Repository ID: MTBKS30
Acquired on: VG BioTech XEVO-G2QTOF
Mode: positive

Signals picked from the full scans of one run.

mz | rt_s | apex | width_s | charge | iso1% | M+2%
143.124 | 709 | 2.9e2 | 17 | - | - | -
242.286 | 709 | 2.8e2 | 14 | - | - | -
129.065 | 709 | 1.5e2 | 3 | - | - | -
565.158 | 709 | 1.4e2 | 16 | - | - | -
138.993 | 709 | 1.3e2 | 7 | - | - | -
184.983 | 710 | 2.5e2 | 9 | - | - | -
129.110 | 710 | 1.9e2 | 6 | - | - | -
200.133 | 710 | 1.4e2 | 7 | - | - | -
171.148 | 710 | 4.0e2 | 15 | - | - | -
235.183 | 710 | 1.8e2 | 4 | - | - | -
813.495 | 711 | 4.2e2 | 6 | - | - | -
111.022 | 711 | 3.6e2 | 8 | - | - | -
200.164 | 711 | 3.1e2 | 10 | - | - | -
236.960 | 711 | 2.6e2 | 16 | - | - | -
814.487 | 711 | 1.9e2 | 8 | - | - | -
251.183 | 711 | 1.7e2 | 6 | - | - | -
136.022 | 711 | 1.5e2 | 20 | - | - | -
351.194 | 712 | 3.8e2 | 16 | - | - | -
231.097 | 712 | 1.7e2 | 8 | - | - | -
677.444 | 712 | 1.3e2 | 9 | - | - | -
340.353 | 714 | 3.4e2 | 8 | - | - | -
236.143 | 714 | 2.3e2 | 8 | - | - | -
198.147 | 714 | 2.0e2 | 11 | - | - | -
321.316 | 714 | 2.0e2 | 5 | - | - | -
139.989 | 714 | 1.7e2 | 5 | - | - | -
191.954 | 714 | 1.4e2 | 8 | - | - | -
189.965 | 714 | 1.2e2 | 8 | - | - | -
505.305 | 715 | 2.5e2 | 8 | - | - | -
228.195 | 715 | 2.2e2 | 5 | - | - | -
1057.708 | 715 | 1.6e2 | 2 | - | - | -
969.633 | 716 | 2.6e2 | 7 | - | - | -
527.315 | 716 | 2.3e2 | 8 | - | - | -
170.094 | 716 | 2.2e2 | 3 | - | - | -
347.182 | 716 | 1.4e2 | 8 | - | - | -
969.661 | 716 | 5.2e2 | 5 | - | - | -
504.319 | 716 | 3.0e2 | 5 | - | - | -
515.852 | 716 | 2.8e2 | 5 | - | - | -
202.180 | 716 | 2.4e2 | 11 | - | - | -
182.188 | 716 | 2.3e2 | 13 | - | - | -
538.366 | 716 | 1.9e2 | 7 | - | - | -
428.997 | 716 | 1.8e2 | 5 | - | - | -
187.122 | 716 | 1.7e2 | 8 | - | - | -
102.070 | 716 | 1.3e2 | 7 | - | - | -
335.197 | 717 | 5.0e2 | 32 | - | - | -
124.086 | 717 | 4.0e2 | 40 | - | - | -
504.809 | 717 | 3.3e2 | 5 | 2 | 82 | -
494.343 | 717 | 2.2e2 | 7 | - | - | -
482.796 | 717 | 2.1e2 | 5 | - | - | -
347.161 | 717 | 1.2e2 | 3 | - | - | -
970.647 | 718 | 5.3e2 | 6 | - | - | -
548.336 | 718 | 4.6e2 | 5 | - | - | -
816.647 | 718 | 2.6e2 | 7 | - | - | -
138.998 | 718 | 1.9e2 | 7 | - | - | -
251.188 | 718 | 1.6e2 | 5 | - | - | -
860.669 | 718 | 1.2e2 | 9 | - | - | -
289.137 | 719 | 4.2e2 | 7 | - | - | -
838.567 | 719 | 3.4e2 | 9 | 1 | 72 | -
970.671 | 719 | 3.3e2 | 5 | - | - | -
198.151 | 719 | 1.6e2 | 12 | - | - | -
882.613 | 720 | 3.3e2 | 10 | - | - | -
640.535 | 720 | 2.6e2 | 12 | - | - | -
548.845 | 720 | 1.4e2 | 8 | - | - | -
184.133 | 720 | 1.3e2 | 6 | - | - | -
772.622 | 720 | 4.0e2 | 7 | - | - | -
794.567 | 720 | 1.8e2 | 6 | 1 | 58 | -
129.066 | 720 | 1.5e2 | 8 | - | - | -
149.022 | 720 | 1.4e2 | 12 | - | - | -
662.482 | 720 | 1.4e2 | 8 | - | - | -
809.538 | 720 | 1.3e2 | 8 | - | - | -
383.183 | 720 | 1.2e2 | 7 | - | - | -
130.158 | 722 | 4.9e2 | 28 | - | - | -
171.151 | 722 | 3.4e2 | 17 | - | - | -
618.442 | 722 | 2.5e2 | 6 | - | - | -
596.499 | 722 | 1.7e2 | 5 | - | - | -
1014.684 | 722 | 1.5e2 | 8 | - | - | -
129.109 | 722 | 1.4e2 | 5 | - | - | -
573.410 | 723 | 4.7e2 | 8 | - | - | -
183.987 | 723 | 3.7e2 | 15 | - | - | -
684.559 | 723 | 2.9e2 | 7 | - | - | -
170.098 | 723 | 1.6e2 | 5 | - | - | -
109.021 | 723 | 1.6e2 | 12 | - | - | -
529.391 | 724 | 3.5e2 | 5 | - | - | -
236.965 | 724 | 2.6e2 | 3 | - | - | -
180.989 | 724 | 2.6e2 | 11 | - | - | -
242.282 | 724 | 2.4e2 | 13 | - | - | -
231.100 | 724 | 1.9e2 | 7 | - | - | -
122.923 | 724 | 1.7e2 | 7 | - | - | -
142.095 | 724 | 1.6e2 | 13 | - | - | -
187.129 | 724 | 1.6e2 | 10 | - | - | -
367.179 | 724 | 1.3e2 | 8 | - | - | -
525.236 | 724 | 1.2e2 | 7 | - | - | -
124.089 | 725 | 3.1e2 | 10 | - | - | -
363.161 | 725 | 2.1e2 | 6 | - | - | -
751.534 | 725 | 1.2e2 | 8 | - | - | -
365.161 | 726 | 2.9e2 | 6 | - | - | -
552.485 | 726 | 2.2e2 | 6 | - | - | -
529.381 | 726 | 3.4e2 | 6 | 1 | 47 | -
184.989 | 726 | 2.1e2 | 10 | - | - | -
485.353 | 726 | 2.0e2 | 11 | - | - | -
235.177 | 726 | 1.5e2 | 14 | - | - | -
129.112 | 726 | 1.3e2 | 7 | - | - | -
331.151 | 727 | 2.5e2 | 8 | - | - | -
705.500 | 727 | 1.5e2 | 6 | - | - | -
881.605 | 727 | 1.5e2 | 5 | - | - | -
349.174 | 728 | 3.8e2 | 13 | - | - | -
138.995 | 728 | 3.0e2 | 14 | - | - | -
353.209 | 728 | 2.3e2 | 5 | - | - | -
189.961 | 728 | 1.9e2 | 4 | - | - | -
363.150 | 728 | 1.8e2 | 8 | - | - | -
457.327 | 728 | 1.5e2 | 7 | - | - | -
431.008 | 728 | 1.2e2 | 7 | - | - | -
365.169 | 730 | 3.3e2 | 8 | - | - | -
207.156 | 730 | 3.0e2 | 7 | - | - | -
383.180 | 730 | 1.3e2 | 7 | - | - | -
231.096 | 731 | 3.2e2 | 8 | - | - | -
428.994 | 731 | 1.6e2 | 12 | - | - | -
409.168 | 731 | 1.4e2 | 11 | - | - | -
198.144 | 731 | 1.4e2 | 11 | - | - | -
336.053 | 731 | 1.3e2 | 7 | - | - | -
200.163 | 731 | 3.5e2 | 24 | - | - | -
354.401 | 731 | 2.0e2 | 4 | - | - | -
351.204 | 731 | 1.8e2 | 7 | - | - | -
284.334 | 731 | 1.2e2 | 18 | - | - | -
367.194 | 731 | 1.2e2 | 18 | - | - | -
111.019 | 732 | 3.7e2 | 13 | - | - | -
275.128 | 732 | 2.6e2 | 42 | - | - | -
236.962 | 732 | 2.5e2 | 3 | - | - | -
353.204 | 732 | 2.4e2 | 6 | - | - | -
365.159 | 732 | 1.6e2 | 10 | - | - | -
225.160 | 733 | 3.7e2 | 12 | - | - | -
112.017 | 733 | 1.4e2 | 13 | - | - | -
350.180 | 733 | 1.5e2 | 11 | - | - | -
721.490 | 733 | 1.2e2 | 7 | - | - | -
181.989 | 733 | 1.2e2 | 3 | - | - | -
153.134 | 734 | 3.0e2 | 3 | - | - | -
138.992 | 734 | 2.2e2 | 3 | - | - | -
170.094 | 734 | 2.0e2 | 9 | - | - | -
184.128 | 734 | 1.3e2 | 8 | - | - | -
287.888 | 734 | 1.2e2 | 17 | - | - | -
525.219 | 735 | 1.2e2 | 7 | - | - | -
351.193 | 736 | 4.9e2 | 6 | - | - | -
182.188 | 736 | 1.6e2 | 8 | - | - | -
367.188 | 738 | 3.2e2 | 13 | - | - | -
235.183 | 738 | 2.9e2 | 6 | - | - | -
181.991 | 738 | 1.6e2 | 6 | - | - | -
241.162 | 738 | 1.4e2 | 8 | - | - | -
425.155 | 738 | 1.2e2 | 21 | - | - | -
275.122 | 738 | 2.4e2 | 12 | - | - | -
353.216 | 738 | 2.0e2 | 4 | - | - | -
191.957 | 739 | 1.8e2 | 22 | - | - | -
236.964 | 740 | 4.6e2 | 8 | - | - | -
236.144 | 740 | 2.3e2 | 4 | - | - | -
202.180 | 740 | 2.2e2 | 22 | - | - | -
109.022 | 740 | 2.1e2 | 8 | - | - | -
422.306 | 740 | 1.2e2 | 15 | - | - | -
349.180 | 741 | 4.7e2 | 16 | - | - | -
365.173 | 741 | 2.9e2 | 5 | - | - | -
281.250 | 741 | 1.6e2 | 10 | - | - | -
355.415 | 741 | 1.4e2 | 3 | - | - | -
565.148 | 741 | 2.4e2 | 48 | - | - | -
349.187 | 741 | 1.8e2 | 9 | - | - | -
242.282 | 742 | 3.1e2 | 5 | - | - | -
180.985 | 742 | 2.3e2 | 9 | - | - | -
189.959 | 742 | 1.3e2 | 8 | - | - | -
183.985 | 743 | 4.0e2 | 22 | - | - | -
354.402 | 743 | 2.0e2 | 7 | - | - | -
347.186 | 743 | 1.9e2 | 5 | - | - | -
233.078 | 743 | 1.6e2 | 4 | - | - | -
353.210 | 743 | 1.4e2 | 5 | - | - | -
129.063 | 743 | 1.3e2 | 8 | - | - | -
277.105 | 743 | 1.3e2 | 16 | - | - | -
429.238 | 744 | 1.8e2 | 20 | - | - | -
246.119 | 746 | 1.2e2 | 6 | - | - | -
399.181 | 746 | 1.2e2 | 8 | - | - | -
112.087 | 747 | 4.8e2 | 7 | - | - | -
89.506 | 747 | 4.3e2 | 16 | - | - | -
234.963 | 747 | 3.6e2 | 40 | - | - | -
184.987 | 747 | 2.8e2 | 16 | - | - | -
538.171 | 747 | 2.0e2 | 4 | - | - | -
287.893 | 747 | 1.2e2 | 6 | - | - | -
110.520 | 747 | 2.9e2 | 7 | - | - | -
102.073 | 747 | 1.6e2 | 7 | - | - | -
569.361 | 748 | 1.7e2 | 5 | - | - | -
183.992 | 748 | 1.6e2 | 3 | - | - | -
86.078 | 748 | 1.2e2 | 5 | - | - | -
559.114 | 748 | 1.2e2 | 5 | - | - | -
335.204 | 749 | 3.4e2 | 12 | - | - | -
184.133 | 749 | 2.2e2 | 4 | - | - | -
363.149 | 749 | 1.9e2 | 7 | - | - | -
242.290 | 749 | 1.6e2 | 4 | - | - | -
146.975 | 749 | 1.5e2 | 6 | - | - | -
367.181 | 749 | 2.9e2 | 9 | - | - | -
537.166 | 749 | 2.2e2 | 5 | - | - | -
158.122 | 749 | 2.0e2 | 5 | - | - | -
252.215 | 749 | 1.7e2 | 3 | - | - | -
279.100 | 749 | 1.6e2 | 12 | - | - | -
273.108 | 749 | 1.3e2 | 4 | - | - | -
158.114 | 750 | 4.5e2 | 9 | - | - | -
536.159 | 750 | 3.1e2 | 8 | - | - | -
111.021 | 750 | 2.9e2 | 15 | - | - | -
765.514 | 750 | 1.4e2 | 8 | - | - | -
284.330 | 750 | 1.3e2 | 7 | - | - | -
236.963 | 751 | 3.3e2 | 6 | - | - | -
124.083 | 751 | 2.8e2 | 8 | - | - | -
183.989 | 752 | 3.9e2 | 6 | - | - | -
355.414 | 752 | 1.3e2 | 7 | - | - | -
363.155 | 754 | 1.7e2 | 6 | - | - | -
200.162 | 755 | 3.5e2 | 6 | - | - | -
138.994 | 755 | 2.6e2 | 21 | - | - | -
207.162 | 755 | 1.6e2 | 6 | - | - | -
251.182 | 755 | 1.5e2 | 9 | - | - | -
130.159 | 755 | 4.8e2 | 10 | - | - | -
170.097 | 755 | 2.2e2 | 16 | - | - | -
428.988 | 755 | 1.8e2 | 8 | - | - | -
182.191 | 756 | 2.7e2 | 7 | - | - | -
254.149 | 756 | 2.2e2 | 8 | - | - | -
184.983 | 756 | 2.1e2 | 8 | - | - | -
198.149 | 756 | 2.0e2 | 5 | - | - | -
112.019 | 756 | 1.6e2 | 11 | - | - | -
200.996 | 756 | 1.3e2 | 9 | - | - | -
363.162 | 757 | 1.7e2 | 4 | - | - | -
143.130 | 757 | 1.6e2 | 7 | - | - | -
227.185 | 757 | 1.4e2 | 8 | - | - | -
202.184 | 758 | 3.3e2 | 6 | - | - | -
212.124 | 758 | 1.6e2 | 5 | - | - | -
233.078 | 758 | 2.6e2 | 8 | - | - | -
431.021 | 758 | 1.3e2 | 7 | - | - | -
184.133 | 759 | 2.6e2 | 7 | - | - | -
236.146 | 759 | 1.6e2 | 4 | - | - | -
111.091 | 759 | 1.5e2 | 15 | - | - | -
110.518 | 760 | 1.7e2 | 8 | - | - | -
565.163 | 760 | 1.4e2 | 10 | - | - | -
138.997 | 761 | 2.8e2 | 10 | - | - | -
365.168 | 761 | 2.2e2 | 14 | - | - | -
180.990 | 762 | 2.3e2 | 14 | - | - | -
109.022 | 762 | 1.9e2 | 12 | - | - | -
70.065 | 762 | 1.6e2 | 7 | - | - | -
273.172 | 762 | 1.4e2 | 5 | - | - | -
189.960 | 762 | 1.2e2 | 9 | - | - | -
124.087 | 763 | 5.3e2 | 7 | - | - | -
198.151 | 763 | 1.3e2 | 8 | - | - | -
187.127 | 764 | 1.3e2 | 18 | - | - | -
183.988 | 764 | 2.8e2 | 8 | - | - | -
171.148 | 764 | 2.4e2 | 7 | - | - | -
102.090 | 764 | 1.4e2 | 7 | - | - | -
89.506 | 767 | 5.2e2 | 6 | - | - | -
144.988 | 767 | 4.7e2 | 4 | - | - | -
275.994 | 767 | 1.8e2 | 6 | - | - | -
85.028 | 767 | 1.8e2 | 4 | - | - | -
115.963 | 768 | 5.2e2 | 6 | - | - | -
220.537 | 768 | 4.6e2 | 4 | - | - | -
109.522 | 768 | 4.5e2 | 5 | - | - | -
84.079 | 768 | 4.3e2 | 4 | - | - | -
99.512 | 768 | 3.5e2 | 4 | - | - | -
154.969 | 768 | 3.5e2 | 5 | - | - | -
137.961 | 768 | 3.4e2 | 4 | - | - | -
91.006 | 768 | 3.2e2 | 4 | - | - | -
92.502 | 768 | 2.9e2 | 4 | - | - | -
181.994 | 768 | 2.8e2 | 7 | - | - | -
113.518 | 768 | 2.0e2 | 4 | - | - | -
158.985 | 770 | 5.0e2 | 5 | - | - | -
449.108 | 770 | 2.8e2 | 8 | - | - | -
154.964 | 770 | 4.1e2 | 4 | - | - | -
188.975 | 770 | 2.2e2 | 3 | - | - | -
284.918 | 770 | 1.9e2 | 5 | - | - | -
196.993 | 770 | 1.6e2 | 3 | - | - | -
171.994 | 772 | 1.9e2 | 3 | - | - | -
186.956 | 772 | 1.8e2 | 4 | - | - | -
140.949 | 772 | 2.6e2 | 5 | - | - | -
199.029 | 772 | 2.1e2 | 3 | - | - | -
125.964 | 772 | 2.1e2 | 6 | - | - | -
108.961 | 772 | 1.7e2 | 4 | - | - | -
151.981 | 773 | 2.0e2 | 2 | - | - | -
130.493 | 773 | 1.3e2 | 3 | - | - | -
179.998 | 773 | 1.6e2 | 3 | - | - | -
176.952 | 774 | 4.3e2 | 2 | - | - | -
143.042 | 774 | 2.9e2 | 4 | - | - | -
183.962 | 774 | 1.4e2 | 2 | - | - | -
179.988 | 774 | 1.3e2 | 5 | - | - | -
190.956 | 774 | 1.9e2 | 5 | - | - | -
188.957 | 774 | 1.3e2 | 4 | - | - | -
163.035 | 774 | 1.3e2 | 1 | - | - | -
166.988 | 774 | 1.2e2 | 2 | - | - | -
284.912 | 775 | 4.7e2 | 3 | - | - | -
160.982 | 775 | 3.3e2 | 2 | - | - | -
229.932 | 775 | 2.1e2 | 3 | - | - | -
258.913 | 775 | 2.1e2 | 5 | - | - | -
224.988 | 775 | 2.6e2 | 4 | - | - | -
147.930 | 775 | 1.3e2 | 1 | - | - | -
249.912 | 775 | 3.2e2 | 2 | - | - | -
141.961 | 775 | 2.9e2 | 1 | - | - | -
341.807 | 775 | 2.4e2 | 2 | - | - | -
258.890 | 775 | 2.1e2 | 6 | - | - | -
257.924 | 775 | 2.0e2 | 1 | - | - | -
286.910 | 775 | 1.6e2 | 5 | - | - | -
351.835 | 775 | 1.4e2 | 3 | - | - | -
124.954 | 775 | 1.2e2 | 2 | - | - | -
353.839 | 776 | 1.4e2 | 2 | - | - | -
258.908 | 776 | 4.4e2 | 1 | - | - | -
243.882 | 776 | 2.0e2 | 5 | - | - | -
188.955 | 776 | 1.7e2 | 11 | - | - | -
242.987 | 776 | 1.7e2 | 11 | - | - | -
202.950 | 776 | 1.5e2 | 1 | - | - | -
255.926 | 776 | 1.2e2 | 5 | - | - | -
144.982 | 776 | 2.4e2 | 13 | - | - | -
91.503 | 776 | 1.7e2 | 4 | - | - | -
193.003 | 776 | 1.3e2 | 1 | - | - | -
213.891 | 776 | 1.3e2 | 6 | - | - | -
140.999 | 776 | 1.3e2 | 2 | - | - | -
280.918 | 776 | 1.2e2 | 6 | - | - | -
283.908 | 776 | 2.5e2 | 3 | - | - | -
146.979 | 776 | 1.9e2 | 10 | - | - | -
166.981 | 776 | 1.5e2 | 2 | - | - | -
195.992 | 777 | 4.9e2 | 7 | - | - | -
167.998 | 777 | 4.9e2 | 5 | - | - | -
341.816 | 777 | 1.8e2 | 3 | - | - | -
151.976 | 777 | 1.6e2 | 3 | - | - | -
141.982 | 777 | 1.5e2 | 20 | - | - | -
140.955 | 777 | 1.5e2 | 6 | - | - | -
143.038 | 777 | 3.9e2 | 11 | - | - | -
154.964 | 777 | 3.5e2 | 9 | - | - | -
113.016 | 777 | 2.5e2 | 4 | - | - | -
283.922 | 777 | 1.3e2 | 4 | - | - | -
180.987 | 778 | 1.5e2 | 4 | - | - | -
239.890 | 778 | 1.3e2 | 8 | - | - | -
115.966 | 779 | 1.5e2 | 3 | - | - | -
193.924 | 779 | 1.4e2 | 5 | - | - | -
195.995 | 780 | 4.1e2 | 11 | - | - | -
193.931 | 780 | 1.5e2 | 4 | - | - | -
124.956 | 780 | 1.3e2 | 5 | - | - | -
147.970 | 780 | 1.9e2 | 2 | - | - | -
112.519 | 780 | 1.6e2 | 10 | - | - | -
109.022 | 781 | 2.5e2 | 10 | - | - | -
174.955 | 781 | 1.6e2 | 8 | - | - | -
183.987 | 781 | 2.7e2 | 13 | - | - | -
167.996 | 781 | 2.3e2 | 8 | - | - | -
111.522 | 781 | 2.2e2 | 14 | - | - | -
90.007 | 781 | 1.8e2 | 4 | - | - | -
137.987 | 781 | 1.7e2 | 14 | - | - | -
143.966 | 781 | 1.5e2 | 4 | - | - | -
110.521 | 782 | 4.5e2 | 12 | - | - | -
172.956 | 782 | 2.8e2 | 7 | - | - | -
102.013 | 782 | 2.1e2 | 20 | - | - | -
111.968 | 782 | 1.8e2 | 8 | - | - | -
114.972 | 782 | 1.8e2 | 3 | - | - | -
99.513 | 782 | 1.3e2 | 3 | - | - | -
282.914 | 783 | 2.9e2 | 4 | - | - | -
111.986 | 783 | 2.4e2 | 4 | - | - | -
181.979 | 783 | 1.6e2 | 9 | - | - | -
303.887 | 783 | 1.2e2 | 8 | - | - | -
98.512 | 784 | 4.1e2 | 9 | - | - | -
91.504 | 784 | 1.2e2 | 5 | - | - | -
183.983 | 787 | 3.4e2 | 9 | - | - | -
115.963 | 787 | 1.5e2 | 12 | - | - | -
275.890 | 787 | 1.3e2 | 6 | - | - | -
126.969 | 787 | 3.3e2 | 5 | - | - | -
202.948 | 787 | 3.2e2 | 13 | - | - | -
139.984 | 787 | 1.6e2 | 10 | - | - | -
149.929 | 787 | 1.3e2 | 13 | - | - | -
186.978 | 788 | 2.9e2 | 6 | - | - | -
287.885 | 788 | 1.2e2 | 6 | - | - | -
167.975 | 788 | 1.2e2 | 4 | - | - | -
186.981 | 789 | 2.8e2 | 10 | - | - | -
223.990 | 789 | 2.0e2 | 5 | - | - | -
147.972 | 789 | 1.2e2 | 12 | - | - | -
199.987 | 789 | 4.8e2 | 20 | - | - | -
111.983 | 789 | 2.3e2 | 15 | - | - | -
184.962 | 789 | 1.7e2 | 10 | - | - | -
139.963 | 790 | 3.1e2 | 15 | - | - | -
176.973 | 790 | 1.2e2 | 4 | - | - | -
145.929 | 791 | 1.6e2 | 4 | - | - | -
149.987 | 791 | 1.3e2 | 4 | - | - | -
200.975 | 792 | 1.2e2 | 6 | - | - | -
130.008 | 792 | 3.0e2 | 26 | - | - | -
142.956 | 793 | 2.2e2 | 7 | - | - | -
236.942 | 793 | 1.4e2 | 8 | - | - | -
156.967 | 794 | 3.8e2 | 7 | - | - | -
96.960 | 794 | 2.5e2 | 21 | - | - | -
143.041 | 794 | 2.0e2 | 6 | - | - | -
98.513 | 794 | 1.7e2 | 7 | - | - | -
102.009 | 794 | 1.4e2 | 4 | - | - | -
258.886 | 795 | 2.8e2 | 7 | - | - | -
159.959 | 795 | 2.4e2 | 4 | - | - | -
156.964 | 795 | 4.2e2 | 20 | - | - | -
131.928 | 795 | 1.2e2 | 9 | - | - | -
163.940 | 797 | 2.1e2 | 6 | - | - | -
128.970 | 797 | 2.0e2 | 6 | - | - | -
303.885 | 797 | 1.8e2 | 19 | - | - | -
139.963 | 797 | 4.7e2 | 9 | - | - | -
169.962 | 797 | 1.2e2 | 3 | - | - | -
180.990 | 798 | 3.1e2 | 4 | - | - | -
147.929 | 798 | 1.5e2 | 4 | - | - | -
202.952 | 798 | 2.6e2 | 9 | - | - | -
182.959 | 798 | 2.4e2 | 5 | - | - | -
241.887 | 798 | 2.3e2 | 9 | - | - | -
241.876 | 798 | 1.2e2 | 7 | - | - | -
114.968 | 799 | 2.6e2 | 5 | - | - | -
126.972 | 799 | 2.1e2 | 8 | - | - | -
112.954 | 799 | 1.7e2 | 8 | - | - | -
200.975 | 799 | 1.7e2 | 3 | - | - | -
